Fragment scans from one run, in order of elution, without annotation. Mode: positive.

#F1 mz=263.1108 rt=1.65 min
{84.064:15 86.081:52 98.042:6 103.038:7 107.036:5 116.052:92 120.063:100 121.068:7 129.085:13 130.045:5 130.070:10 136.057:8 137.060:6 145.985:5 147.097:6 157.114:51 195.090:5 244.138:38 245.070:6 245.147:5 251.048:10 263.110:34}

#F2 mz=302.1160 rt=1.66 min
{84.065:2 86.079:22 87.083:2 102.037:1 116.051:6 117.055:2 118.043:1 130.042:2 146.040:7 157.112:47 158.116:4 159.071:4 185.105:21 186.108:2 188.047:13 189.049:2 203.078:2 205.072:28 206.074:4 231.145:3 256.113:3 302.117:100}

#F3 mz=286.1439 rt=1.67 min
{84.027:10 84.063:8 86.079:31 106.031:7 110.053:9 116.052:100 117.055:6 120.062:15 129.081:13 130.044:4 132.082:6 143.098:44 156.055:7 171.061:4 171.090:11 172.095:4 181.039:3 217.058:4 217.107:4 234.110:4 245.099:7 257.115:10}

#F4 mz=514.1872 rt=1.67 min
{84.028:2 86.078:2 115.069:3 116.053:2 122.040:2 129.082:3 134.024:2 140.060:3 148.035:2 158.073:5 167.059:17 168.062:2 175.096:3 210.103:1 212.112:2 229.122:2 255.115:7 277.075:1 344.145:2 357.145:1 360.652:1 514.188:100}

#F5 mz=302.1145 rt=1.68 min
{84.027:4 86.079:81 87.080:4 102.037:4 116.051:11 118.067:7 130.045:2 140.049:3 146.041:4 157.111:100 158.114:12 170.034:3 185.104:36 186.106:5 188.043:8 192.061:3 203.080:4 205.072:12 231.071:4 231.141:9 245.050:2 302.113:41}

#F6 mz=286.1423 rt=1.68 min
{84.021:4 84.063:4 86.077:19 101.053:5 106.031:5 110.052:21 116.052:100 120.061:8 129.083:4 130.029:6 130.045:6 139.065:5 143.096:58 157.112:4 171.088:8 186.104:4 213.138:3 217.107:5 234.119:5 245.097:6 246.097:3 257.111:6}

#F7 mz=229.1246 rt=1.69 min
{86.080:31 91.035:4 110.040:4 113.089:3 125.939:4 129.079:7 132.087:4 136.025:5 143.100:4 158.973:3 159.069:7 168.057:7 170.069:4 183.124:13 188.047:3 189.011:3 198.091:4 201.095:3 211.117:3 213.103:4 221.120:5 229.122:100}

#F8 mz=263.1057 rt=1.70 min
{84.062:5 86.078:33 87.078:6 104.045:4 110.052:7 115.069:6 116.051:84 120.060:100 121.064:15 130.069:5 140.098:6 147.091:11 156.090:5 157.111:28 159.095:5 170.039:5 171.100:5 185.101:7 239.118:8 244.133:34 245.134:6 263.106:34}

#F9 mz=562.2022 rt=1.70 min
{86.078:58 142.103:12 173.103:40 187.080:11 187.118:37 197.102:48 201.092:21 213.096:47 215.072:38 215.111:49 249.039:40 296.159:94 297.162:16 314.168:16 330.086:9 348.097:93 349.096:13 411.211:10 429.184:35 449.133:22 544.193:13 562.203:100}

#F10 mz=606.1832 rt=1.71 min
{84.026:9 102.035:14 140.048:18 185.066:9 203.073:58 217.051:28 231.066:60 232.069:8 243.101:22 245.044:89 261.109:14 346.078:62 347.082:11 358.115:17 376.122:61 377.124:9 447.113:19 457.099:12 475.105:100 476.109:21 588.175:19 606.182:100}

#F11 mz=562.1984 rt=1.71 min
{86.078:68 134.021:15 142.100:18 173.102:67 187.078:14 187.118:37 197.100:46 201.092:17 213.090:26 215.074:34 215.110:69 216.111:12 249.036:46 296.158:98 297.159:21 314.165:21 348.095:94 349.097:15 429.180:41 430.179:11 449.127:30 562.199:100}

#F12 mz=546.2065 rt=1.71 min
{86.078:77 87.081:6 102.036:8 130.028:8 141.041:9 148.037:8 159.052:25 185.102:5 185.138:9 187.043:36 213.130:17 244.096:40 247.095:53 272.125:13 300.116:100 301.120:16 345.131:8 360.164:12 371.179:11 399.170:39 400.172:7 543.206:8}

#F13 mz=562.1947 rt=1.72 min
{86.077:40 134.021:7 142.101:8 173.101:34 187.116:30 197.099:49 201.094:8 213.092:14 215.071:42 215.107:56 216.110:8 249.035:39 296.156:100 297.157:14 314.164:15 316.106:13 348.091:84 349.092:14 429.174:33 449.127:25 544.191:8 562.194:96}

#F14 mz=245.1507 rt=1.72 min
{84.026:3 86.078:100 87.082:2 91.036:2 104.033:2 112.031:2 120.059:11 130.041:6 132.077:9 141.956:2 153.088:2 154.051:2 181.066:2 198.099:2 199.148:6 212.100:2 213.111:2 217.106:2 228.070:2 238.784:2 243.092:2 245.149:20}

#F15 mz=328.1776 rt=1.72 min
{84.061:4 85.021:5 86.077:56 87.081:3 116.049:100 117.050:3 120.042:5 129.077:2 141.077:2 144.043:3 185.137:97 186.139:11 187.134:4 211.078:5 211.114:2 213.127:49 214.131:9 229.121:6 230.132:3 284.122:2 285.239:2 312.109:2}

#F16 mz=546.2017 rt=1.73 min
{86.077:100 102.035:9 147.051:6 148.036:14 159.050:32 185.135:11 187.043:41 213.130:20 244.095:32 245.081:6 247.092:63 248.097:8 272.121:17 300.113:87 301.116:10 360.163:10 371.178:13 399.167:43 400.170:9 543.212:8 543.705:7 546.201:11}

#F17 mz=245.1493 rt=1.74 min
{84.025:11 86.076:100 87.078:4 96.027:2 120.058:10 122.060:2 130.025:4 130.039:4 132.076:2 133.073:2 147.030:2 147.055:2 149.056:2 162.049:2 168.009:2 195.086:3 197.098:2 199.150:6 210.758:3 213.090:2 224.061:2 227.054:2}

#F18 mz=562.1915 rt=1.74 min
{86.077:72 134.021:11 173.100:62 187.077:11 187.114:38 189.022:11 197.097:61 201.091:13 213.090:13 215.069:32 215.106:51 216.108:12 249.034:55 296.154:76 297.157:18 314.163:23 348.091:75 349.086:11 429.170:39 449.124:25 544.184:15 562.189:100}

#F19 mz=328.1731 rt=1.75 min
{84.061:3 86.076:48 87.078:2 110.049:2 116.047:96 117.050:6 120.041:2 129.075:1 141.076:2 157.141:1 185.134:100 186.138:11 187.143:1 211.073:5 213.125:57 214.128:6 229.121:5 230.119:1 312.109:5}

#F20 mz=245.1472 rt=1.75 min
{84.026:15 86.076:100 87.077:8 110.054:4 120.056:20 130.027:11 147.050:4 147.078:4 154.053:4 171.074:4 174.060:4 179.048:4 180.065:4 190.925:4 199.148:4 207.039:4 212.106:8 217.100:7 228.066:4 231.092:4 237.074:4 245.148:26}

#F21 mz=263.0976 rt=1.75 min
{84.026:5 84.061:6 86.076:31 87.080:4 103.033:5 110.046:4 116.047:84 120.057:100 121.060:12 127.074:4 130.062:9 136.051:16 147.086:5 148.033:5 157.106:32 158.110:8 171.083:8 203.051:4 244.129:25 245.052:6 261.079:8 263.098:15}

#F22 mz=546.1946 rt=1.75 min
{84.025:8 86.076:71 87.079:8 130.023:7 141.040:7 147.051:8 148.034:13 159.048:33 187.040:36 213.127:12 244.090:72 245.091:16 247.090:66 248.095:10 272.119:19 300.108:100 301.114:19 360.161:11 373.114:16 399.163:45 400.165:10 543.207:10}

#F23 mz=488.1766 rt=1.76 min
{84.024:18 86.074:19 110.047:7 120.056:49 121.062:9 129.077:8 130.025:12 147.050:30 215.107:11 217.100:53 226.085:7 227.067:9 229.082:10 229.117:12 244.091:100 245.090:98 246.094:10 247.093:7 262.064:12 341.131:98 342.129:14 488.177:76}

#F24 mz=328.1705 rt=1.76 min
{84.060:1 86.075:45 87.081:2 110.048:2 116.046:90 117.047:2 120.041:1 185.133:100 186.136:9 211.070:3 213.124:56 214.128:5 229.118:6 312.103:2 328.171:1}

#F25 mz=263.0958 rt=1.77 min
{84.025:4 86.075:31 87.078:5 91.033:7 101.083:7 103.032:9 116.046:69 117.049:11 120.056:100 121.060:9 129.079:13 130.043:3 130.061:9 136.049:6 147.084:4 156.054:4 157.106:28 214.098:3 244.126:19 245.054:20 245.135:5 263.094:29}

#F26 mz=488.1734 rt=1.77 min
{86.076:12 98.037:6 102.033:6 116.045:6 120.057:32 130.024:10 147.049:29 197.094:14 203.068:5 217.097:46 227.065:10 229.116:13 243.095:5 244.089:100 245.039:6 245.088:90 247.085:11 262.060:8 341.129:74 342.132:16 486.179:5 488.175:76}

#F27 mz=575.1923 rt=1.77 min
{84.026:6 86.076:5 101.050:6 115.061:6 120.056:35 121.058:5 213.089:7 216.064:5 216.085:6 217.046:10 217.098:31 218.101:5 226.080:16 245.087:32 314.084:6 331.109:41 332.096:9 372.130:5 428.146:39 429.141:5 470.162:8 575.192:100}

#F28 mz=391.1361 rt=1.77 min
{84.021:11 84.062:16 86.076:23 110.047:18 115.063:11 116.051:10 120.055:33 129.079:19 130.025:13 147.047:30 156.051:9 166.023:11 170.027:11 175.061:9 197.092:11 199.073:9 217.096:14 244.089:100 245.083:32 314.104:9 374.117:9 391.131:68}

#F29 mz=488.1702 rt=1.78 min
{84.023:7 102.031:5 120.055:29 121.060:5 126.028:4 130.024:11 147.049:24 197.094:5 215.104:8 217.096:52 218.099:6 227.066:6 229.114:10 244.086:82 245.087:65 246.087:12 247.091:5 262.055:8 341.124:67 342.126:19 343.134:5 488.170:100}

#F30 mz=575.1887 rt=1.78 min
{86.076:5 98.037:7 120.056:27 126.026:6 147.048:7 198.085:7 213.050:5 213.089:6 217.045:9 217.094:21 218.097:7 226.080:11 234.071:10 245.087:37 246.084:11 314.082:10 331.107:40 332.105:9 428.141:44 429.146:6 470.169:5 575.188:100}

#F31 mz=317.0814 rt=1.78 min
{84.022:40 84.059:19 86.075:64 102.033:55 104.030:16 116.044:24 130.025:42 142.058:61 143.062:15 143.091:41 148.033:100 149.036:20 150.027:18 159.082:17 171.079:17 173.059:17 173.098:38 197.093:16 201.087:14 228.082:16 244.125:13 286.115:21}

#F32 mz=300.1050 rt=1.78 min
{75.039:6 76.017:7 84.022:33 84.063:6 86.074:100 116.047:52 129.043:8 133.004:6 147.077:7 157.103:40 158.110:9 159.050:6 163.086:6 185.096:22 186.091:6 197.093:95 198.089:5 201.088:6 225.059:7 225.082:12 244.036:5 245.088:6}

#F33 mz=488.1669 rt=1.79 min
{86.075:20 98.035:5 102.029:5 120.054:46 126.028:7 130.027:8 147.046:24 197.090:5 215.101:4 217.094:45 218.101:7 229.112:7 244.086:86 245.041:5 245.085:92 246.085:7 262.056:5 341.122:90 342.120:12 455.109:5 486.196:5 488.167:100}

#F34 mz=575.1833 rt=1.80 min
{84.023:7 115.060:5 120.055:27 187.074:6 198.090:5 213.081:12 216.057:13 216.084:6 217.044:6 217.095:19 218.098:7 226.077:14 245.085:38 246.090:7 274.044:5 313.094:4 331.105:26 332.093:6 428.143:29 429.144:8 470.152:5 575.183:100}

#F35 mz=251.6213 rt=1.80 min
{84.025:21 84.059:83 86.075:100 98.074:19 111.066:15 120.054:33 127.062:23 129.077:96 130.075:14 140.054:13 159.061:12 163.115:15 169.036:15 187.075:14 188.016:12 197.121:20 214.155:18 224.138:14 226.066:13 227.092:15 244.122:13 250.005:12}

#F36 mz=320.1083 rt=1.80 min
{75.033:6 86.072:22 104.030:8 110.047:8 120.054:9 129.075:13 133.004:4 136.049:4 143.089:100 144.091:11 150.029:45 159.023:5 170.101:4 171.030:5 171.079:27 172.083:6 173.061:7 187.069:6 220.085:4 244.121:4 264.095:5 317.042:4}

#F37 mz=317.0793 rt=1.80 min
{84.022:45 84.057:20 86.075:54 102.030:35 110.046:18 116.041:22 117.046:10 129.078:10 130.024:13 136.051:10 142.058:79 143.089:79 148.030:100 149.033:17 150.027:11 159.081:12 170.030:9 171.077:37 173.097:26 205.076:11 244.127:10 286.116:18}

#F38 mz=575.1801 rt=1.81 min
{98.035:7 120.054:30 126.029:9 185.022:7 187.071:9 198.083:12 213.083:34 216.084:13 217.039:7 217.090:32 226.077:23 234.067:6 244.084:8 245.082:54 246.086:7 314.081:11 331.100:33 332.098:10 428.138:43 429.142:6 470.158:6 575.179:100}

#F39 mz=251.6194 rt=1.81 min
{83.927:14 84.028:13 84.058:87 86.073:100 101.084:28 109.048:19 127.058:16 129.073:75 130.060:19 130.078:17 148.027:16 156.039:12 157.108:17 168.989:12 176.032:12 195.053:15 197.128:34 212.063:13 212.108:16 230.030:14 239.092:16 242.141:19}

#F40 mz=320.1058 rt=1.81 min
{75.033:11 84.059:15 86.074:57 102.032:14 104.029:9 120.054:11 129.075:14 130.019:11 130.036:9 136.047:11 142.058:9 143.088:100 148.030:11 150.027:44 159.083:23 171.072:19 173.060:13 199.079:9 202.022:10 244.117:9 274.064:12 286.115:13}

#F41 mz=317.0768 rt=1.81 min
{84.023:12 86.074:47 102.031:22 116.045:22 120.053:22 129.078:10 130.021:39 142.056:52 143.089:44 147.078:10 148.030:100 150.026:14 159.081:19 170.046:16 171.078:22 173.096:23 227.069:11 244.082:11 244.120:12 251.031:13 286.110:11 315.088:13}

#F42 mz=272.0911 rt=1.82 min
{84.021:100 85.025:9 86.074:56 102.029:56 115.058:41 121.002:9 126.027:13 129.075:21 130.022:55 143.087:68 144.091:17 148.029:9 159.054:9 187.054:13 218.085:15 221.040:12 226.075:18 227.079:14 241.033:36 242.041:14 258.045:9 259.042:17}

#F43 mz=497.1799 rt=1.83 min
{86.073:3 127.058:20 129.070:2 133.030:3 155.048:16 167.045:1 213.043:5 230.069:100 231.071:8 240.124:5 241.133:1 244.085:2 250.108:2 268.115:7 299.061:1 331.098:2 343.134:2 365.148:2 497.180:13}

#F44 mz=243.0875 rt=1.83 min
{84.021:82 85.026:5 86.073:84 87.073:10 95.040:6 102.031:5 114.020:7 116.044:12 120.055:17 129.037:44 130.023:12 141.076:5 152.076:5 169.098:6 197.090:100 198.090:12 199.064:7 215.097:8 225.079:52 226.089:8 237.070:6 243.090:18}

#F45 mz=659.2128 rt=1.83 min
{86.074:7 116.043:14 129.074:8 132.048:6 171.077:6 185.128:6 203.063:5 213.116:4 214.120:4 241.038:7 244.089:5 258.060:8 276.068:5 310.046:5 329.172:5 390.089:8 489.136:5 512.193:6 642.187:7 656.197:11 657.203:6 659.215:100}

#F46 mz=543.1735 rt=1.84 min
{84.021:2 86.072:2 101.045:2 115.059:4 130.020:2 143.086:2 198.083:3 226.073:14 227.074:1 241.036:2 244.082:5 258.057:5 259.043:4 268.114:2 276.064:3 302.073:1 356.080:6 373.100:100 374.102:16 375.106:2 396.147:2 543.173:5}

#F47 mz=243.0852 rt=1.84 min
{84.021:34 85.022:5 86.072:57 91.029:3 113.045:5 115.012:2 120.053:4 129.037:14 130.018:6 132.070:3 141.071:3 154.040:3 175.047:2 181.060:3 197.087:100 197.124:2 198.092:13 215.093:5 225.079:30 226.083:6 241.018:3 243.087:9}

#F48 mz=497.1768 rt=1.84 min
{86.074:3 127.057:16 133.030:3 155.048:17 213.044:5 230.068:100 231.071:10 240.123:4 244.083:2 250.106:1 268.114:5 343.130:1 365.148:2 497.177:11}

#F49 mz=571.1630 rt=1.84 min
{116.043:8 120.053:6 143.011:5 145.064:7 185.016:15 187.069:100 188.075:7 213.079:20 215.096:12 217.089:5 240.051:7 245.079:8 256.081:6 268.040:20 286.047:15 328.158:8 331.097:11 339.101:7 357.107:22 367.091:24 385.097:17 428.132:9}

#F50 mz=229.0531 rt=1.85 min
{84.020:3 86.072:2 102.026:1 104.023:1 125.040:46 126.042:2 153.031:4 153.067:9 154.026:1 154.071:1 157.991:2 181.058:100 182.061:11 211.993:7 229.053:45}

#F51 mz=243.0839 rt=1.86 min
{84.019:33 84.056:4 86.072:83 87.032:2 97.040:3 116.043:3 120.052:6 129.034:11 130.013:3 130.032:4 132.069:3 160.929:2 169.099:6 197.087:100 198.092:10 199.082:3 215.091:2 225.016:2 225.077:53 226.079:7 229.065:2 243.084:8}

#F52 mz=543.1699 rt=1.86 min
{84.019:2 86.072:6 115.058:7 130.019:2 143.086:3 148.027:3 198.081:4 226.071:11 227.074:3 231.053:2 241.031:3 244.079:17 258.057:8 259.039:4 276.058:3 302.074:3 355.093:2 356.075:4 357.081:2 373.097:100 374.101:13 543.170:5}

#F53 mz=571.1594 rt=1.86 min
{116.042:12 120.052:9 143.011:8 185.016:21 187.068:100 188.070:8 213.078:20 215.094:17 216.078:7 240.050:8 245.080:8 256.077:5 268.037:14 286.045:21 316.123:8 331.094:9 339.097:8 357.104:23 367.089:26 368.090:6 385.097:15 428.122:6}

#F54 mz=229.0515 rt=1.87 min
{84.021:2 104.024:2 125.040:24 126.042:2 153.066:7 181.057:100 182.059:8 201.062:1 211.992:4 229.051:60}

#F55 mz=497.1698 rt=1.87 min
{86.071:3 127.055:17 133.029:2 155.046:15 156.046:2 213.041:3 230.064:100 231.068:11 240.119:3 268.109:5 343.126:2 365.142:2 497.170:12}

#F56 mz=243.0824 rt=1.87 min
{83.874:2 84.020:31 86.071:100 87.077:5 96.054:3 116.039:2 120.048:3 129.035:14 130.020:12 169.095:4 181.052:2 189.057:2 197.085:92 198.090:9 199.136:2 207.070:2 209.054:2 215.097:2 225.074:38 226.076:5 228.127:2 243.084:9}

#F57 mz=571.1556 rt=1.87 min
{116.041:7 120.050:8 145.063:5 185.015:23 187.067:100 188.069:6 213.077:22 215.093:14 216.077:8 240.048:8 245.076:6 256.077:8 258.052:5 268.036:17 286.043:18 316.121:7 331.091:8 357.104:22 367.084:26 368.089:6 385.094:15 428.121:7}

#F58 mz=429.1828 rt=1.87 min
{84.020:2 86.071:29 110.042:3 129.070:2 173.051:2 183.074:2 187.067:1 199.137:14 203.058:100 204.061:9 205.071:2 217.066:4 219.081:2 227.128:8 265.091:1 279.069:1 306.052:2 307.058:2 309.094:1 314.106:2 316.118:1 429.179:2}

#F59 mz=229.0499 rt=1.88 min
{84.019:4 86.070:2 104.023:2 125.039:23 126.045:1 153.029:3 153.065:10 181.056:100 182.059:9 211.989:2 229.049:55}

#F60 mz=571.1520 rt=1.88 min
{86.069:6 116.041:9 120.050:12 185.014:24 185.124:6 187.065:100 188.068:6 213.076:16 213.111:5 215.091:12 216.076:7 240.045:8 245.071:6 256.076:5 268.035:18 286.042:20 331.090:8 357.100:20 367.083:22 368.085:5 385.089:18 428.126:9}

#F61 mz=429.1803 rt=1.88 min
{84.057:1 86.071:27 110.042:1 116.040:1 127.055:2 136.043:3 155.046:3 157.061:2 164.054:1 185.082:2 199.137:17 201.082:1 203.057:100 204.060:7 205.060:3 217.068:6 227.122:6 228.133:2 242.090:2 244.077:1 245.052:2 316.118:3}

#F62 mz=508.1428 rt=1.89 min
{83.034:2 84.055:2 86.072:9 110.041:45 111.043:3 120.048:2 141.067:2 169.060:3 207.066:2 209.053:3 227.064:17 272.102:2 279.074:2 314.105:2 338.067:2 391.125:7 392.132:2 419.112:13 420.112:2 437.115:4 490.132:4 508.143:100}

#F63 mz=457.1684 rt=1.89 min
{84.018:4 86.071:10 102.027:3 125.039:3 129.071:5 130.018:3 167.044:6 181.055:9 185.125:5 187.071:2 197.083:2 201.043:3 203.059:3 213.111:6 217.037:2 229.052:10 229.079:2 229.106:3 245.060:100 246.063:12 358.115:2 457.174:3}

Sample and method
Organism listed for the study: Homo sapiens
Mass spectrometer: maXis
Material: culture supernatant
Strain: Staphylococcus epidermidis NIHLM001
Method: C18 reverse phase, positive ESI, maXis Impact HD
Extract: SPE, 100% methanol elution
Setting: aerobic
Medium: tryptic soy broth
Study: HMP cultures full set
Keywords: bacteria, cultures, gut
